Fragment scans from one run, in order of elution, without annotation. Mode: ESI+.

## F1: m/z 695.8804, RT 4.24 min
(120.0825,16); (129.1057,34); (130.0666,11); (130.1023,9); (166.0878,20); (199.1851,9); (212.1036,10); (228.1352,10); (240.0984,30); (242.1909,9); (244.1281,23); (258.1078,54); (259.1089,9); (265.1523,32); (315.1691,18); (329.1821,18); (335.1397,8); (342.2163,8); (343.1534,13); (352.1618,15); (357.1768,100); (393.2466,51); (428.2107,60); (429.2161,23); (472.2354,10); (506.3423,8); (527.2786,51); (528.2817,13); (529.2486,10); (563.8022,23); (564.3063,17); (564.8002,13); (600.3297,11); (613.3405,16); (613.8458,20); (614.3442,19)

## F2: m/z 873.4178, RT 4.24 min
(231.0649,8); (231.1702,5); (256.1611,5); (373.2438,10); (388.0958,36); (389.1081,4); (473.1819,14); (501.1798,64); (502.1856,12); (572.2168,100); (573.2190,20); (643.2534,93); (644.2640,20); (645.2556,6); (756.3395,33); (757.3448,6)

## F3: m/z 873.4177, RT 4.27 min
(120.0820,14); (227.0951,10); (231.1155,8); (232.0960,7); (300.1517,8); (370.0898,10); (373.2418,9); (388.0961,38); (390.0999,10); (396.2281,7); (455.1642,16); (473.1908,12); (474.1914,8); (501.1799,41); (502.1788,19); (509.3002,8); (561.2709,8); (572.2191,100); (573.2177,23); (634.9677,11); (643.2654,59); (644.2596,25); (645.2672,8); (691.3896,9); (717.9097,8); (756.3335,26); (757.3431,10); (778.8158,8); (790.8893,8); (836.5753,8); (839.6133,9); (843.3718,9); (853.8629,8); (866.7765,8); (870.4245,10); (871.8832,39)

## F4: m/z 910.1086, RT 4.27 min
(185.0897,39); (187.1459,24); (198.0931,33); (275.1303,34); (303.1273,31); (386.1656,45); (404.1888,28); (424.1935,25); (435.1866,100); (436.1918,29); (486.2498,34); (494.7261,25); (529.1860,24); (535.2201,39); (664.8885,24); (682.3663,40); (698.2797,42); (767.4016,24); (796.6956,25); (812.4919,25); (818.3456,29); (829.4010,29); (846.3714,35); (854.7478,27); (860.0684,33); (860.4615,30); (872.7290,24); (891.5906,26); (903.7853,30); (904.0950,25); (906.4604,36); (907.3434,31); (907.4717,32); (907.9952,25); (908.0513,39); (908.4858,56)

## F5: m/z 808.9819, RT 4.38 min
(110.0808,6); (302.1669,8); (316.2247,13); (368.1830,6); (392.7299,6); (455.2909,10); (455.3914,6); (468.3015,10); (565.8392,6); (568.2253,8); (568.2911,7); (584.3120,6); (585.3336,12); (594.8341,6); (619.6409,6); (651.3754,7); (659.3080,6); (672.9050,6); (679.2570,7); (680.4277,7); (684.1330,6); (694.9225,7); (697.6578,7); (707.9313,7); (708.4255,15); (708.9162,9); (712.4233,16); (735.0875,6); (743.4332,9); (743.9423,23); (752.4321,9); (789.4172,6); (803.3854,7); (805.4456,6); (807.4032,17); (808.9871,100)

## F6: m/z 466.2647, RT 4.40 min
(86.1005,32); (114.0976,13); (120.0831,7); (132.1035,65); (159.0934,100); (159.1133,52); (160.1211,7); (173.1284,7); (187.1065,27); (201.1264,7); (202.0816,8); (227.1571,7); (272.1739,33); (273.1784,16); (274.1258,7); (283.1761,9); (287.1741,9); (297.1562,23); (298.1471,7); (300.1722,23); (301.1410,7); (304.2159,6); (305.0639,7); (315.1623,9); (328.1600,7); (342.2209,9); (356.1897,9); (357.1506,7); (360.1603,7); (370.1606,7); (373.1828,36); (374.1775,7); (388.1597,9); (412.3447,6); (414.2168,6); (440.2659,9)

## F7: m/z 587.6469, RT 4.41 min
(120.0829,41); (185.0960,49); (185.1310,24); (185.1689,41); (197.0859,28); (202.0847,39); (214.1161,43); (233.0947,27); (272.1664,25); (306.6854,27); (311.1408,30); (329.1542,100); (336.1515,30); (346.1675,25); (397.2102,87); (398.2041,27); (414.2405,33); (425.1997,27); (428.7043,24); (428.8903,25); (433.2167,29); (437.7226,28); (455.2261,27); (465.7232,30); (480.2589,27); (480.7831,28); (518.3022,27); (527.2494,24); (569.8665,25); (570.7065,27); (578.3053,24); (581.6401,27); (581.9497,27); (585.8752,27); (586.0455,24); (587.6462,67)

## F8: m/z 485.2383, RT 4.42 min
(86.1008,6); (147.1164,7); (158.1016,8); (159.0957,6); (226.1276,7); (229.1190,7); (231.0234,6); (243.1280,6); (245.0926,7); (273.0794,8); (325.1562,6); (334.1441,9); (334.6592,6); (348.1458,20); (349.1450,8); (349.6590,6); (350.1637,7); (357.1541,6); (364.1570,11); (372.1503,34); (373.1642,7); (374.1496,10); (377.1985,6); (381.6774,6); (382.8847,6); (390.6863,10); (405.6937,9); (406.1895,7); (413.6869,9); (417.1879,6); (419.6894,15); (428.6968,58); (429.2025,11); (429.6985,11); (476.2325,8); (485.2369,100)

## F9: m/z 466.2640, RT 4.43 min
(86.0989,18); (130.0672,7); (132.1060,23); (136.0729,9); (159.0930,100); (159.1137,51); (160.0953,14); (160.1180,8); (173.1279,5); (187.1061,23); (199.1783,6); (200.1431,7); (201.1266,6); (240.1429,6); (243.1686,7); (245.1877,13); (256.1299,6); (272.1749,46); (286.1504,11); (297.1546,17); (300.1740,17); (311.0870,6); (312.1610,7); (312.1844,6); (315.1741,12); (328.1666,9); (340.1562,7); (342.1794,9); (352.1584,7); (357.2125,7); (373.1870,46); (374.1891,12); (383.2520,7); (386.2567,7); (438.2114,6); (456.2335,6)

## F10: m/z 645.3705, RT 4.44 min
(86.1022,8); (120.0825,4); (171.1128,6); (185.1293,4); (188.0714,4); (188.1023,4); (229.1529,53); (230.1784,4); (259.1088,4); (283.1424,4); (299.1429,4); (302.1057,4); (302.1661,5); (331.0802,4); (435.7511,4); (446.7716,5); (467.7184,4); (475.2594,5); (504.8662,4); (514.2645,6); (517.2893,9); (523.7651,4); (531.2951,5); (531.7932,7); (541.2723,4); (569.8543,5); (588.7739,7); (614.9786,5); (616.5894,4); (635.8513,5); (641.8669,4); (642.1227,5); (643.3318,6); (643.8491,4); (645.3687,100)

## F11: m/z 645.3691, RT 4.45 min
(84.0485,5); (136.0758,7); (155.0799,6); (180.1038,5); (181.1145,5); (186.0851,7); (201.1235,6); (203.1246,4); (229.1553,100); (259.1092,10); (261.2651,5); (279.1359,6); (322.2269,5); (330.1591,7); (342.1759,6); (342.2468,6); (359.1527,5); (420.7351,5); (460.7652,8); (465.7419,9); (474.7690,5); (495.2780,5); (498.1901,5); (512.2995,5); (531.2984,13); (534.7646,5); (550.2917,5); (565.8203,9); (571.8002,5); (578.7543,5); (588.8293,8); (605.3017,5); (619.3455,6); (622.7974,5); (640.8311,5); (645.3708,80)

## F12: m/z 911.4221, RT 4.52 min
(120.0834,34); (187.1429,55); (197.1221,27); (215.1408,33); (259.1057,36); (276.1347,40); (296.1256,26); (357.1387,21); (419.2492,29); (437.1997,24); (445.2445,23); (503.2205,21); (525.2202,31); (541.3424,24); (549.8041,22); (619.8508,24); (633.6959,24); (635.2387,23); (685.3019,22); (704.5853,22); (743.3265,23); (751.6967,26); (756.9161,21); (763.3422,21); (769.6578,22); (785.2120,21); (788.9625,24); (830.2310,22); (843.6542,30); (866.4512,30); (901.7213,22); (905.0957,23); (905.4289,63); (909.4676,22); (909.5947,31); (911.4199,100)

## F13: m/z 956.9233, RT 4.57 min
(250.0773,10); (290.1738,12); (397.1822,12); (448.2231,15); (452.9699,10); (610.2814,10); (662.9876,11); (665.3419,10); (671.3435,13); (694.8542,10); (716.4898,17); (730.0663,15); (730.8646,13); (738.7657,10); (754.4259,10); (757.5454,11); (805.5717,11); (813.3456,10); (822.5923,12); (870.9032,12); (892.0400,15); (900.4048,11); (904.4396,10); (920.6989,11); (922.1942,12); (928.1959,11); (928.7502,15); (928.8092,14); (940.6670,17); (941.1968,11); (941.9421,12); (949.4625,16); (953.4846,11); (954.5275,17); (955.1840,12); (956.9191,100)

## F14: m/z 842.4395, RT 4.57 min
(205.1040,12); (276.1335,13); (279.1701,21); (387.2030,11); (389.2468,11); (423.1968,10); (527.6283,11); (536.2739,18); (577.4788,17); (617.2664,11); (631.6394,12); (642.3438,10); (647.3082,23); (649.6935,12); (677.8459,13); (680.3480,11); (681.0718,12); (694.8173,11); (696.8736,11); (703.3549,16); (710.3540,11); (724.8463,12); (727.8322,12); (745.8900,14); (760.4177,14); (783.9853,11); (784.9102,18); (833.8231,13); (835.4158,11); (838.8551,11); (839.1343,11); (839.7534,10); (839.8257,11); (840.3840,11); (840.5071,10); (842.4344,100)

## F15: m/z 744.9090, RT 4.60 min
(184.0718,5); (229.1496,5); (263.1139,4); (323.1743,5); (327.0867,4); (535.6122,5); (556.7759,4); (577.9772,5); (614.3175,6); (619.2641,4); (622.8156,4); (668.3036,6); (687.3901,5); (690.2840,4); (704.9537,5); (713.6568,5); (719.6904,4); (723.2936,5); (734.1654,4); (734.4294,4); (739.5431,4); (742.3489,14); (742.5575,51); (742.6743,5); (742.7559,100); (742.9032,12); (742.9571,43); (743.1522,15); (743.3638,14)

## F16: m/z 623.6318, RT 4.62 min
(187.1410,6); (189.0873,4); (215.1440,4); (218.0829,5); (226.1259,4); (247.1088,11); (265.1599,5); (382.2028,4); (416.0527,5); (428.1934,4); (434.6929,4); (450.7708,6); (467.7821,4); (479.7321,5); (513.2538,5); (521.7677,4); (543.9228,4); (615.9772,4); (616.8518,5); (622.0273,100)

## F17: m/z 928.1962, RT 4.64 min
(115.0875,12); (141.0678,8); (255.1472,8); (318.1519,9); (371.0966,8); (371.2020,13); (469.1817,9); (471.3655,11); (482.2731,10); (505.9789,8); (553.6096,10); (576.0999,10); (610.2603,13); (626.3029,8); (630.9703,8); (671.3740,8); (711.7884,8); (717.3917,9); (736.9113,8); (742.5836,12); (794.3263,8); (872.0233,9); (877.4532,11); (889.1544,13); (916.9383,8); (917.6978,8); (919.0488,10); (919.4254,8); (919.4851,12); (919.7335,11); (923.2409,8); (923.9529,8); (924.0159,8); (924.9924,10); (925.1096,8); (928.1941,100)

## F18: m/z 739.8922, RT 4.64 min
(159.0894,72); (216.0938,85); (244.1716,68); (311.1815,68); (330.1931,60); (343.1646,60); (395.1467,64); (432.0903,77); (459.0013,72); (509.0305,61); (519.2311,60); (523.2751,75); (530.4233,77); (576.8403,60); (580.7958,60); (633.7990,60); (646.3660,72); (648.8118,63); (673.6857,64); (678.8439,64); (696.2834,69); (708.4959,64); (715.7721,64); (722.7489,74); (722.9443,100); (723.3352,71); (733.5596,93); (734.1574,68); (736.1121,66); (737.6176,70); (738.1179,61); (738.3118,71)

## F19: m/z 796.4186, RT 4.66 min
(201.1218,11); (243.1368,17); (279.1719,16); (346.1231,32); (347.1224,10); (435.2798,18); (459.2101,81); (460.2076,13); (496.9581,9); (511.2869,10); (511.7792,9); (541.2725,11); (554.2830,12); (563.3172,13); (572.2833,17); (573.3027,10); (657.3304,15); (657.8508,37); (664.3726,36); (665.3742,10); (683.3700,9); (699.8828,9); (700.3706,12); (700.5969,10); (713.8713,28); (714.3828,16); (714.8625,12); (738.0010,9); (781.9112,11); (787.4077,15); (787.8873,11); (788.4289,10); (793.0187,10); (793.8621,12); (794.3693,11); (796.4231,100)

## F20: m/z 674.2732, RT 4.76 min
(120.0828,9); (173.0923,6); (188.1096,6); (217.0693,6); (223.1088,6); (229.0823,5); (229.1335,7); (245.1103,6); (261.1653,7); (282.1835,5); (308.1421,6); (312.1653,7); (323.1398,6); (414.6709,7); (439.2384,9); (486.1753,6); (518.7294,6); (526.2538,8); (535.6903,6); (543.1887,6); (543.7040,14); (544.2113,11); (564.2254,5); (572.1478,7); (585.6339,7); (592.5225,7); (601.8367,6); (608.7509,8); (636.2336,7); (645.2787,6); (667.7453,9); (671.2985,7); (674.2694,100)

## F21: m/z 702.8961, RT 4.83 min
(86.1024,14); (104.0594,9); (140.0759,8); (146.1166,9); (159.0861,8); (173.1312,9); (197.1314,10); (217.1381,13); (243.1667,9); (263.1392,100); (264.1494,10); (265.2634,9); (272.0825,8); (313.2763,11); (339.2923,21); (376.2177,12); (454.0870,10); (463.1955,8); (492.1493,9); (512.8766,9); (519.2498,14); (531.2418,8); (560.1387,9); (572.8237,9); (581.3091,9); (590.3493,9); (599.7950,11); (607.6393,8); (623.8036,10); (644.0031,11); (674.8782,8); (682.7972,12); (691.1858,11); (696.3866,8); (698.7932,12); (700.5842,15)

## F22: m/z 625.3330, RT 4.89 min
(104.0548,8); (131.0706,6); (169.0934,6); (169.1365,11); (222.1394,8); (228.0556,6); (229.1574,8); (243.0696,7); (245.1367,6); (261.1590,6); (274.1512,8); (347.0969,6); (357.0223,5); (373.1873,6); (400.2404,6); (405.2309,7); (421.7092,6); (440.2598,6); (457.7416,6); (480.2661,6); (482.2657,7); (496.0240,6); (497.9430,6); (498.2878,6); (545.7791,7); (550.2729,6); (552.2909,8); (555.2879,8); (566.6285,7); (570.7998,6); (581.0100,10); (586.6656,8); (599.2686,8); (600.2914,6); (622.0301,100); (623.0331,17)

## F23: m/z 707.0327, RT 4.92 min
(218.0953,6); (229.1536,100); (230.1601,10); (246.0931,8); (300.1892,9); (345.1616,8); (373.1838,9); (693.8658,4)

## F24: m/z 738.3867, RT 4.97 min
(141.1020,5); (155.0812,5); (201.1188,5); (202.1366,6); (220.0907,5); (229.1576,48); (230.1618,15); (244.1470,5); (266.1478,6); (289.1673,4); (311.1828,5); (345.1522,16); (394.9255,5); (435.2593,4); (444.2231,9); (456.2122,5); (504.2912,5); (504.5675,8); (527.1173,5); (575.3260,6); (579.2499,5); (579.8141,5); (613.5393,5); (620.0067,6); (626.3545,5); (635.4885,5); (651.3215,5); (652.9938,5); (660.3598,5); (664.6743,5); (666.2947,7); (676.4002,5); (687.3687,5); (735.9507,6); (736.1669,5); (738.3879,100)

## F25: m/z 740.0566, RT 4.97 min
(147.0760,7); (157.0483,5); (229.1560,62); (258.1039,5); (275.0347,10); (275.0694,5); (277.0428,7); (312.1487,6); (323.6759,8); (345.1443,6); (373.1856,12); (401.1664,8); (415.1980,6); (441.3135,5); (444.2160,9); (520.6485,5); (566.2633,8); (600.0321,7); (628.7148,7); (650.2534,8); (655.8911,9); (690.7629,5); (694.0261,7); (707.3387,6); (714.7216,6); (715.0503,6); (718.7089,6); (722.9634,7); (737.6335,6); (737.8120,5); (738.0532,87); (738.1594,7); (738.3851,100)

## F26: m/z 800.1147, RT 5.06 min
(101.0743,12); (173.1290,36); (201.1264,28); (229.1641,15); (230.1576,12); (242.1498,13); (275.0410,16); (300.1914,16); (317.1788,15); (341.1083,13); (419.2284,16); (419.7428,30); (420.2661,11); (425.2351,13); (428.2163,14); (475.7834,25); (476.2805,17); (476.7893,14); (510.3331,15); (515.2713,11); (518.7938,11); (560.3029,100); (560.8078,42); (561.2997,21); (562.3102,14); (576.8372,22); (615.3224,19); (624.3270,23); (624.8342,18); (625.3456,13); (639.8677,16); (640.3595,14); (664.3636,14); (688.8931,13); (721.4507,11); (766.4374,14)

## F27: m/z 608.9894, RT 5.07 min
(129.1041,8); (146.1241,6); (158.9795,5); (173.1284,9); (175.0576,7); (181.1361,5); (201.0454,5); (255.1634,5); (274.2088,5); (275.0399,100); (276.0510,18); (277.0358,83); (278.0423,13); (279.0404,17); (282.0581,6); (284.2010,5); (299.0807,5); (300.9157,5); (301.0693,5); (302.1208,6); (308.0801,7); (360.0920,5); (411.1770,6); (412.2505,8); (447.0757,6); (455.0062,6); (463.1880,5); (465.2100,5); (465.2358,5); (481.2575,5); (513.9579,5); (538.1531,7); (559.7876,5); (560.8451,5); (570.6956,5); (579.3084,5)

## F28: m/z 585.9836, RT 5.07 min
(129.0702,6); (158.9769,4); (182.0799,7); (275.0383,100); (276.0394,14); (277.0351,68); (278.0353,9); (279.0323,8)

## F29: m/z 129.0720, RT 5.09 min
(77.0433,21); (102.0481,100); (103.0566,78); (126.0488,32); (127.0587,67); (129.0685,94)

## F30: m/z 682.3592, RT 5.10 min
(104.0588,10); (129.0749,13); (162.0484,8); (174.1288,8); (182.1435,11); (190.1729,10); (215.1254,10); (224.0896,7); (262.0756,6); (263.1918,10); (265.1433,6); (275.0405,100); (276.0418,24); (277.0392,49); (292.0693,13); (306.0840,7); (322.9858,8); (332.9738,6); (373.2370,9); (388.1539,9); (389.2227,6); (408.1496,7); (413.2095,12); (449.9407,8); (473.2552,8); (486.0781,7); (490.9550,11); (524.8904,7); (570.2253,8); (597.9402,19); (623.9725,9); (661.1275,10); (670.3571,7); (670.8517,8); (679.3695,7); (682.3637,44)

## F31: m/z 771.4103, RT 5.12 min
(129.0560,7); (130.1059,4); (197.1163,4); (226.0875,6); (243.1822,4); (245.0974,6); (277.0434,10); (284.1250,6); (329.1861,6); (332.8164,5); (347.2820,5); (354.1712,5); (409.1273,4); (503.2040,7); (505.2303,5); (532.9380,8); (539.4283,7); (558.6716,5); (581.9641,6); (613.1497,5); (613.3154,6); (643.3794,5); (659.5449,6); (668.2944,6); (674.9532,5); (677.3523,5); (690.3867,5); (695.7223,7); (713.9326,6); (728.2014,6); (729.3302,5); (734.1132,6); (769.6285,6); (769.8580,5); (771.4111,100)

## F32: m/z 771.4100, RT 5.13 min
(86.0990,5); (101.0765,5); (129.1060,4); (184.0788,5); (185.0895,5); (212.0104,4); (229.1519,4); (246.0980,4); (251.0868,3); (277.0333,5); (279.0256,3); (306.0746,5); (330.1197,5); (361.8901,4); (419.1661,4); (448.7189,4); (506.7581,4); (584.6324,5); (610.6500,6); (617.2525,3); (636.3668,4); (695.3892,4); (708.3716,4); (720.0869,4); (720.3491,4); (738.4009,5); (739.9067,4); (740.2100,4); (756.2801,4); (759.0640,3); (760.3808,6); (767.9448,4); (769.1063,9); (769.6077,4); (769.8823,4); (771.4080,100)

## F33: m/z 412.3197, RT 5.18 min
(95.0909,3); (107.0908,2); (121.1071,1); (133.1122,3); (136.9298,2); (158.9796,2); (162.9751,2); (164.9222,2); (168.8818,2); (171.0625,2); (175.1445,1); (189.1770,3); (190.8476,1); (192.8914,2); (209.0770,1); (222.9986,1); (228.9004,2); (247.0111,2); (261.1534,3); (275.0417,2); (283.0012,2); (312.9402,3); (343.1818,2); (349.0470,2); (351.1723,2); (351.2393,2); (398.3112,2); (410.3001,1); (410.3685,2); (412.3210,100)

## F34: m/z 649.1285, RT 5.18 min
(129.0706,14); (158.9756,14); (160.9734,11); (161.9820,5); (169.9836,4); (275.0394,100); (276.0449,17); (277.0353,68); (279.0334,10); (308.0768,12); (485.2781,4); (593.2613,5); (597.3085,4)

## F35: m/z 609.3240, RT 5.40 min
(86.0988,11); (136.0770,100); (137.0824,18); (143.0859,10); (169.0994,22); (183.1106,14); (186.1258,9); (188.1052,56); (200.1048,22); (216.0981,29); (242.1501,14); (253.1179,58); (254.1371,10); (282.1719,10); (300.1434,14); (300.1885,8); (314.2043,10); (371.2360,14); (389.1989,11); (424.6986,13); (425.7014,10); (437.7340,8); (463.2003,9); (464.1963,8); (473.2466,22); (474.2424,13); (481.2446,12); (489.3013,9); (515.2131,12); (522.7862,14); (523.2853,14); (527.0692,9); (563.2849,10); (580.3315,9); (580.7873,21); (581.2901,8)

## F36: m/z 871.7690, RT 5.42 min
(195.1424,9); (203.0855,20); (260.1147,23); (345.1919,24); (373.1910,49); (388.2052,13); (459.2902,11); (487.2734,9); (504.2286,12); (527.2313,9); (623.8719,11); (644.3523,9); (681.8042,9); (704.3796,16); (744.9005,12); (781.0953,14); (784.3831,9); (785.0646,12); (794.4185,12); (801.1157,10); (804.0814,15); (804.7374,10); (824.4288,12); (828.4360,11); (829.1614,13); (830.9682,9); (832.4969,10); (860.0714,11); (860.7722,14); (863.9400,9); (865.7831,11); (868.4889,10); (869.1453,15); (869.4292,9); (869.5106,11); (871.7667,100)

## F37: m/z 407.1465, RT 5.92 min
(91.0607,8); (128.9854,4); (129.0701,26); (129.1009,5); (130.0801,6); (131.1187,4); (136.9567,9); (154.1006,6); (157.1106,8); (158.9802,100); (159.9814,17); (160.9748,54); (161.9779,6); (162.9756,5); (175.0571,7); (187.1169,5); (201.0185,5); (209.0901,7); (216.8528,5); (225.0373,6); (232.9810,6); (233.1121,6); (236.0203,7); (239.0583,5); (242.0758,14); (256.9549,4); (265.1674,7); (275.0414,8); (277.0365,9); (286.9918,6); (288.8744,5); (289.0064,7); (325.2445,5); (337.1481,6); (343.9059,7); (352.2299,5)

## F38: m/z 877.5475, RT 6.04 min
(81.0727,5); (95.0873,4); (119.0882,4); (137.1330,5); (172.9711,5); (173.0739,5); (184.0780,8); (214.0950,5); (217.1415,5); (231.1152,5); (264.2650,36); (265.2499,8); (266.2819,8); (282.2763,92); (283.2810,20); (300.2913,22); (301.2980,5); (437.1942,28); (438.1924,6); (444.3289,34); (445.3367,16); (462.3414,100); (463.3456,23); (464.3499,11); (508.2269,4); (568.2791,5); (571.2645,4); (571.7830,5); (589.1030,4); (603.5344,7); (628.5113,4); (686.3689,5); (758.3797,5); (775.2278,5); (851.4587,5); (873.6243,4)

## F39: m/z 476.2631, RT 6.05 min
(91.0546,4); (95.0873,6); (109.1040,19); (111.1211,6); (119.0875,32); (123.1156,11); (129.1154,5); (131.9741,5); (133.1069,8); (135.0836,5); (135.1161,7); (175.1580,5); (177.1646,4); (189.1616,5); (202.0928,5); (210.9272,5); (245.2207,6); (249.1918,5); (261.0295,4); (263.2372,9); (270.9879,5); (284.9438,5); (296.9483,9); (306.2772,12); (337.2714,100); (338.2740,14); (339.2934,15); (395.9141,5)

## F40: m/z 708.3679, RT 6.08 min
(81.0727,6); (104.0543,5); (119.0916,11); (144.0666,7); (155.1167,6); (184.0737,5); (201.1189,5); (213.1302,5); (215.1435,5); (223.0172,9); (223.0702,9); (268.2281,14); (275.0431,7); (276.1461,6); (277.0409,16); (278.0638,5); (285.2596,6); (296.0691,5); (296.1526,6); (324.0658,7); (337.2546,7); (351.1890,5); (354.1773,5); (383.0014,5); (415.2037,6); (437.1944,100); (438.1928,26); (438.3017,7); (439.2001,5); (444.2089,6); (490.2324,8); (493.2557,6); (514.2361,5); (521.9663,6); (537.3592,8); (592.7859,7)

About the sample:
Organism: Homo sapiens
Acquired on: maXis
Material: sputum
Clinical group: cystic fibrosis
Method: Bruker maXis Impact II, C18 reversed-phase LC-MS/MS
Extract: ethyl acetate and methanol
Dataset: Longitudinal CF Sputum Samples
